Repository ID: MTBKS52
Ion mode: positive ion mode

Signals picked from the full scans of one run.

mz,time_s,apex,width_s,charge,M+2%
111.026,4,7.1e0,4,-,-
112.967,4,1.0e1,5,-,-
145.934,6,2.6e1,10,-,-
159.967,7,8.1e0,5,-,-
106.995,7,9.1e0,5,-,-
158.002,8,2.2e1,4,-,-
297.077,8,6.9e0,4,-,-
101.981,9,6.1e0,4,-,-
126.962,9,6.1e0,3,-,-
143.966,10,1.7e1,5,-,-
142.962,10,1.2e1,8,-,-
156.962,10,7.1e0,5,-,-
118.944,11,1.3e1,7,-,-
258.883,12,1.2e1,6,-,-
186.955,12,3.1e1,5,-,-
102.019,13,1.7e1,6,-,-
159.960,13,1.2e1,3,-,-
107.957,13,9.1e0,8,-,-
195.916,13,9.1e0,4,-,-
102.017,14,1.4e1,4,-,-
139.962,14,1.6e1,7,-,-
118.949,15,1.3e1,6,-,-
143.964,16,1.9e1,5,-,-
117.938,16,1.7e1,5,-,-
145.957,17,9.1e0,4,-,-
156.963,17,7.1e0,6,-,-
154.971,18,9.1e0,5,-,-
112.965,19,2.0e1,6,-,-
128.957,20,4.2e1,12,-,-
258.872,20,1.4e1,6,-,-
118.944,21,1.7e1,4,-,-
186.960,21,2.5e1,5,-,-
102.022,21,1.2e1,10,-,-
195.909,21,9.1e0,7,-,-
135.953,22,1.0e1,5,-,-
158.006,23,2.7e1,15,-,-
145.932,23,2.2e1,4,-,-
115.968,25,9.1e0,2,-,-
118.947,25,1.4e1,4,-,-
112.962,26,1.2e1,7,-,-
156.974,26,1.2e1,5,-,-
241.886,27,9.1e0,4,-,-
163.944,27,6.1e0,5,-,-
102.017,27,1.1e1,5,-,-
154.967,27,7.1e0,3,-,-
130.972,29,4.5e1,6,-,-
139.965,29,1.6e1,5,-,-
128.953,30,3.3e1,4,-,-
118.949,30,1.4e1,6,-,-
135.948,30,1.1e1,10,-,-
186.956,31,2.7e1,12,-,-
156.966,31,7.7e0,4,-,-
101.971,32,6.9e0,4,-,-
143.964,32,2.0e1,8,-,-
135.953,32,1.6e1,7,-,-
195.909,32,6.1e0,5,-,-
163.934,33,7.9e0,4,-,-
128.958,33,3.4e1,5,-,-
114.973,33,1.5e1,3,-,-
117.940,34,2.7e1,21,-,-
281.039,35,7.1e0,3,-,-
142.964,36,1.6e1,5,-,-
102.015,36,9.5e0,4,-,-
128.953,37,3.3e1,2,-,-
158.004,38,2.3e1,12,-,-
130.969,38,4.4e1,6,-,-
143.959,38,1.6e1,3,-,-
184.988,39,8.1e0,4,-,-
146.165,41,3.1e1,3,-,-
100.031,42,4.7e1,5,-,-
105.010,42,4.1e1,4,-,-
156.017,42,1.7e1,2,-,-
241.998,42,1.6e1,3,-,-
524.877,43,4.5e1,3,-,-
300.894,43,3.7e1,3,-,-
301.893,43,3.3e1,3,-,-
555.835,43,2.9e1,3,-,-
452.880,43,2.8e1,3,-,-
445.811,43,2.6e1,3,-,-
123.045,43,2.6e1,4,-,-
152.037,43,2.3e1,3,-,-
107.963,43,9.1e0,3,-,-
149.956,43,2.7e1,4,-,-
110.578,43,6.1e0,3,-,-
133.000,44,3.2e1,3,-,-
117.950,44,2.9e1,2,-,-
105.967,44,1.4e1,6,-,-
762.616,46,5.9e1,2,-,-
678.662,46,5.8e1,3,-,-
1098.424,46,5.6e1,4,-,-
932.514,46,5.6e1,2,-,-
990.454,46,4.8e1,3,-,-
1075.421,46,4.3e1,3,-,-
1123.370,47,5.6e1,3,-,-
1250.313,47,5.1e1,3,-,-
848.556,47,4.1e1,4,-,-
1090.380,47,5.5e1,3,-,-
1550.104,47,4.8e1,3,-,-
1201.345,47,4.5e1,3,-,-
1503.165,47,3.6e1,2,-,-
956.471,48,5.5e1,4,-,-
1088.385,48,5.1e1,4,-,-
1014.446,48,3.9e1,5,-,-
991.463,48,3.9e1,3,-,-
131.056,51,5.2e1,4,-,-
120.070,51,4.7e1,4,-,-
177.063,52,3.9e1,3,-,-
109.033,52,1.5e1,2,-,-
118.090,52,4.1e1,2,-,-
203.052,52,3.2e1,5,-,-
510.755,52,1.5e1,3,-,-
127.045,53,3.0e1,5,-,-
202.952,53,1.6e1,4,-,-
249.033,54,3.2e1,3,-,-
175.118,54,1.3e1,4,-,-
139.043,55,4.7e1,2,-,-
157.011,55,2.2e1,7,-,-
603.110,56,2.5e1,3,-,-
189.041,56,2.3e1,4,-,-
1080.181,57,5.0e1,3,-,-
115.043,57,4.3e1,3,-,-
462.153,57,3.5e1,4,-,-
128.047,57,3.2e1,3,-,-
491.147,57,3.1e1,5,-,-
884.182,57,5.9e1,3,-,-
696.170,57,5.7e1,3,-,-
514.097,57,5.6e1,5,-,-
306.117,57,5.3e1,2,-,-
136.066,57,3.5e1,2,-,-
740.097,58,4.4e1,5,-,-
370.064,58,3.3e1,2,-,-
475.149,58,3.0e1,6,-,-
275.983,58,5.8e1,4,-,-
836.064,58,4.9e1,4,-,-
1544.186,58,2.4e1,4,-,-
797.078,59,5.0e1,3,-,-
367.986,59,2.4e1,3,-,-
1545.220,59,2.2e1,3,-,-
553.022,59,2.1e1,3,-,-
138.055,59,1.6e1,7,-,-
1203.154,59,1.5e1,3,-,-
1201.118,59,3.1e1,4,-,-
531.027,60,3.2e1,9,-,-
104.074,60,8.6e0,5,-,-
264.012,60,2.5e1,4,-,-
463.041,60,1.7e1,3,-,-
305.118,61,1.8e1,4,-,-
494.985,61,5.3e1,6,-,-
102.059,61,2.3e1,4,-,-
367.993,61,2.1e1,9,-,-
384.388,61,8.1e0,3,-,-
603.036,62,7.8e0,3,-,-
141.966,63,1.9e1,5,-,-
101.028,63,9.1e0,4,-,-
102.056,63,8.6e0,2,-,-
489.011,63,8.0e0,6,-,-
126.976,64,8.1e0,4,-,-
139.043,65,1.4e1,5,-,-
157.016,66,2.5e1,3,-,-
143.038,66,1.7e1,7,-,-
476.144,66,1.2e1,2,-,-
463.013,66,1.0e1,5,-,-
487.006,66,6.2e0,6,-,-
292.997,66,2.6e1,4,-,-
205.947,66,2.4e1,11,-,-
361.975,66,2.2e1,5,-,-
533.017,66,1.3e1,3,-,-
163.061,66,9.1e0,7,-,-
349.996,66,8.5e0,3,-,-
495.993,66,7.1e0,5,-,-
163.055,67,7.1e0,7,-,-
322.963,67,4.5e1,4,-,-
127.044,67,2.8e1,5,-,-
158.965,67,1.9e1,4,-,-
139.039,67,1.7e1,5,-,-
101.030,67,1.1e1,4,-,-
116.076,67,7.1e0,5,-,-
105.118,67,7.1e0,3,-,-
114.971,68,8.1e0,5,-,-
130.052,68,3.5e1,8,-,-
120.074,68,8.7e0,3,-,-
119.093,68,6.1e0,3,-,-
130.056,69,3.2e1,4,-,-
123.060,69,2.0e1,3,-,-
115.042,70,2.3e1,6,-,-
189.036,70,1.8e1,4,-,-
143.959,71,1.3e1,5,-,-
203.964,71,6.1e0,4,-,-
127.041,72,2.1e1,10,-,-
486.007,72,1.1e1,6,-,-
275.989,72,3.7e1,4,-,-
145.051,72,1.0e1,8,-,-
154.975,73,7.1e0,11,-,-
233.985,73,7.1e0,3,-,-
148.062,74,3.0e1,4,-,-
396.022,74,3.0e1,10,-,-
130.019,74,6.1e0,4,-,-
128.953,75,1.9e1,11,-,-
397.027,75,1.6e1,4,-,-
152.058,76,4.7e1,3,-,-
113.969,76,2.9e1,17,-,-
322.079,76,7.1e0,7,-,-
487.028,76,9.6e0,4,-,-
136.066,77,1.8e1,4,-,-
145.970,77,1.3e1,4,-,-
112.054,78,4.6e1,2,-,-
115.046,78,2.5e1,3,-,-
189.039,79,1.9e1,5,-,-
202.951,79,6.1e0,4,-,-
124.045,80,2.2e1,4,-,-
247.034,80,1.6e1,7,-,-
158.000,80,1.1e1,6,-,-
322.072,81,1.5e1,6,-,-
383.057,81,1.1e1,4,-,-
143.036,81,2.4e1,5,-,-
113.968,82,2.9e1,9,-,-
186.957,82,1.0e1,4,-,-
461.928,82,8.1e0,4,-,-
118.954,82,6.1e0,4,-,-
130.014,83,8.1e0,6,-,-
129.016,83,8.1e0,5,-,-
128.956,83,2.8e1,17,-,-
113.024,83,1.8e1,4,-,-
127.046,84,1.4e1,4,-,-
283.944,84,9.1e0,4,-,-
114.978,84,9.1e0,4,-,-
158.965,84,4.1e1,15,-,-
405.975,84,6.6e0,5,-,-
157.017,85,1.8e1,4,-,-
189.035,85,1.5e1,3,-,-
143.967,85,9.6e0,5,-,-
104.058,85,4.2e1,5,-,-
381.059,85,3.1e1,4,-,-
273.927,85,1.1e1,4,-,-
106.053,85,7.3e0,4,-,-
152.051,86,1.1e1,4,-,-
135.037,86,8.1e0,4,-,-
281.046,86,6.1e0,5,-,-
187.023,88,2.4e1,3,-,-
123.011,88,2.6e1,4,-,-
243.985,88,1.8e1,5,-,-
115.042,88,1.2e1,4,-,-
141.022,89,5.7e1,4,1,-
130.052,89,2.5e1,2,-,-
187.019,89,2.4e1,3,-,-
244.987,89,1.7e1,4,-,-
212.943,89,1.0e1,4,-,-
405.962,89,5.8e1,3,-,-
201.954,90,3.5e1,4,-,-
215.015,90,3.5e1,2,-,-
111.014,90,4.6e1,3,-,-
157.014,90,3.1e1,6,-,-
392.958,90,6.1e0,5,-,-
229.153,91,4.2e1,4,-,-
346.109,92,1.2e1,5,-,-
130.015,93,1.3e1,3,-,-
256.123,93,2.8e1,3,-,-
102.022,94,6.1e0,5,-,-
130.971,94,3.7e1,9,-,-
143.961,94,1.0e1,3,-,-
229.152,95,1.3e1,5,-,-
130.056,95,5.1e1,5,-,-
381.071,95,1.3e1,4,-,-
184.990,95,6.1e0,4,-,-
104.113,96,9.1e0,2,-,-
297.077,96,6.1e0,7,-,-
228.965,96,4.5e1,6,-,-
152.064,97,6.1e0,5,-,-
275.980,98,1.2e1,6,-,-
285.939,98,6.1e0,4,-,-
143.964,98,1.6e1,7,-,-
158.008,99,1.5e1,4,-,-
117.936,99,9.8e0,3,-,-
186.957,100,1.4e1,4,-,-
128.954,101,2.9e1,7,-,-
158.003,101,1.6e1,4,-,-
139.969,101,8.2e0,3,-,-
135.951,102,7.2e0,6,-,-
130.972,102,2.8e1,5,-,-
121.072,103,1.3e1,3,-,-
331.048,103,6.1e0,2,-,-
184.974,103,6.1e0,6,-,-
330.049,104,3.1e1,6,-,-
145.938,104,1.7e1,5,-,-
102.019,104,9.1e0,7,-,-
127.039,105,8.1e0,5,-,-
117.945,106,1.5e1,4,-,-
158.963,107,5.9e1,24,-,-
143.961,108,2.0e1,5,-,-
186.958,108,1.7e1,4,-,-
643.141,108,1.3e1,5,-,-
158.007,109,1.8e1,9,-,-
330.051,109,4.6e1,3,-,-
331.044,109,1.1e1,5,-,-
114.972,110,8.1e0,4,-,-
343.980,110,4.0e1,3,-,-
238.973,110,6.8e0,3,-,-
323.070,111,8.1e0,4,-,-
229.150,112,4.4e1,3,-,-
355.064,112,3.5e1,6,-,-
123.050,113,5.2e1,3,-,-
381.064,113,1.2e1,5,-,-
218.951,113,9.2e0,3,-,-
130.013,113,8.0e0,4,-,-
147.049,113,4.8e1,5,-,-
166.061,113,3.2e1,3,-,-
538.092,113,2.7e1,3,-,-
409.080,113,1.4e1,5,-,-
189.956,114,3.9e1,3,-,-
241.149,114,2.4e1,4,-,-
219.131,114,2.1e1,3,-,-
128.956,115,3.1e1,13,-,-
102.020,115,1.2e1,7,-,-
142.054,116,1.2e1,3,-,-
236.950,116,8.1e0,3,-,-
297.077,117,7.1e0,5,-,-
349.055,117,4.9e1,4,-,-
182.974,120,6.1e0,6,-,-
141.961,121,5.9e1,14,-,-
130.009,121,1.5e1,4,-,-
117.939,121,8.3e0,9,-,-
233.148,122,2.2e1,3,-,-
153.062,123,2.1e1,2,-,-
186.956,124,1.7e1,13,-,-
111.023,124,1.3e1,9,-,-
116.978,125,6.1e0,6,-,-
141.964,127,5.3e1,11,-,-
100.513,128,6.1e0,5,-,-
159.970,129,9.1e0,9,-,-
297.082,129,7.1e0,3,-,-
145.934,130,1.6e1,4,-,-
478.070,130,1.6e1,3,-,-
154.969,130,6.1e0,3,-,-
156.974,131,9.1e0,8,-,-
158.006,132,3.2e1,17,-,-
261.138,132,2.9e1,4,-,-
130.050,132,8.3e0,5,-,-
141.961,132,5.2e1,3,-,-
568.109,132,4.4e1,3,-,-
130.971,133,4.9e1,15,-,-
128.953,135,3.9e1,4,-,-
102.018,135,1.4e1,4,-,-
114.977,135,1.3e1,6,-,-
182.969,136,7.1e0,5,-,-
141.963,137,5.8e1,46,-,-
158.003,138,3.6e1,9,-,-
141.054,139,1.0e1,3,-,-
128.956,140,4.7e1,23,-,-
115.968,140,6.1e0,3,-,-
169.977,141,9.1e0,3,-,-
102.021,141,1.9e1,5,-,-
130.014,142,1.5e1,11,-,-
202.941,142,6.1e0,4,-,-
110.026,143,6.1e0,7,-,-
217.152,144,2.2e1,3,-,-
112.963,144,1.6e1,6,-,-
130.010,145,1.4e1,7,-,-
156.968,146,9.1e0,5,-,-
102.021,148,1.5e1,3,-,-
202.947,148,7.8e0,3,-,-
114.974,148,1.7e1,9,-,-
128.954,153,3.9e1,8,-,-
131.055,153,2.9e1,4,-,-
168.100,154,1.2e1,5,-,-
111.992,154,1.1e1,4,-,-
114.979,154,1.0e1,7,-,-
143.051,156,9.9e0,5,-,-
112.018,156,9.6e0,4,-,-
130.016,156,1.1e1,5,-,-
130.970,157,5.0e1,26,-,-
116.975,157,7.1e0,5,-,-
111.975,157,6.1e0,6,-,-
115.974,159,1.2e1,3,-,-
154.972,159,8.1e0,6,-,-
141.965,159,3.9e1,5,-,-
422.146,159,9.1e0,3,-,-
171.998,159,7.1e0,7,-,-
382.155,160,8.1e0,3,-,-
139.999,160,7.0e0,3,-,-
169.982,160,6.1e0,4,-,-
165.054,160,1.2e1,4,-,-
282.145,160,8.1e0,3,-,-
130.010,161,1.3e1,11,-,-
123.047,161,1.0e1,3,-,-
112.017,161,9.1e0,4,-,-
102.101,161,7.8e0,3,-,-
111.024,162,1.7e1,28,-,-
308.088,163,2.8e1,4,-,-
208.939,164,8.1e0,2,-,-
279.121,165,9.1e0,4,-,-
186.954,166,2.4e1,12,-,-
111.985,166,1.5e1,6,-,-
404.123,167,2.9e1,7,-,-
117.960,167,8.1e0,4,-,-
128.956,168,4.8e1,9,-,-
112.959,168,1.1e1,4,-,-
236.937,169,7.1e0,6,-,-
130.014,169,2.0e1,4,-,-
115.965,169,7.0e0,4,-,-
111.026,172,2.1e1,10,-,-
